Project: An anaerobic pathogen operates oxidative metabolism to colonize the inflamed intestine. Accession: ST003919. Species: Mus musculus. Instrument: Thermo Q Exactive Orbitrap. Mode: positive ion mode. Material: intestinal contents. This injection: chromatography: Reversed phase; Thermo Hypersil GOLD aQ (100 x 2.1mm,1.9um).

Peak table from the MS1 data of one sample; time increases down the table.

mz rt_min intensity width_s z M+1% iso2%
80.0498 14.62 8.7e5 5 - - -
90.5261 14.62 8.4e5 26 - - -
118.0862 14.63 2.4e6 4 - - -
87.0809 14.65 8.1e5 7 - - -
517.3162 14.66 1.4e6 2 1 32 -
118.0862 14.71 2.5e6 1 - - -
83.0609 14.71 1.8e6 2 - - -
74.0964 14.71 1.1e6 5 - - -
321.1697 14.71 9.7e5 3 1 19 -
80.0498 14.71 7.6e5 2 - - -
424.3057 14.72 3.6e6 3 1 26 4
389.2686 14.72 2.4e6 5 1 25 3
118.0862 14.72 2.6e6 3 - - -
84.0813 14.77 8.2e6 2 - - -
407.2792 14.77 2.0e6 3 1 25 4
74.0964 14.77 1.1e6 4 - - -
272.1854 14.80 1.5e6 3 1 16 -
300.2167 14.80 1.5e6 3 1 17 -
255.1589 14.80 1.2e6 3 1 18 -
84.0810 14.81 8.9e6 2 - - -
118.0859 14.83 2.5e6 3 - - -
391.2833 14.83 8.0e5 3 1 33 5
373.2729 14.83 2.7e6 3 1 27 3
80.0496 14.83 8.1e5 2 - - -
74.0962 14.86 1.1e6 5 - - -
424.3048 14.86 1.8e6 3 1 25 -
83.0608 14.87 1.8e6 12 - - -
118.0859 14.88 2.3e6 2 - - -
407.2783 14.91 2.4e6 3 1 23 4
80.0496 14.93 8.2e5 6 - - -
87.0807 14.94 7.8e5 19 - - -
373.2729 14.94 2.0e6 2 1 24 3
359.1820 14.94 9.0e5 3 1 18 -
426.3204 14.94 8.2e6 3 1 25 3
319.1897 14.94 3.5e6 3 1 20 2
118.0859 14.94 2.5e6 2 - - -
382.2579 14.94 1.4e6 3 1 23 3
355.2622 14.94 9.7e5 2 1 23 3
83.0607 14.96 2.2e6 10 - - -
74.0962 14.96 1.1e6 13 - - -
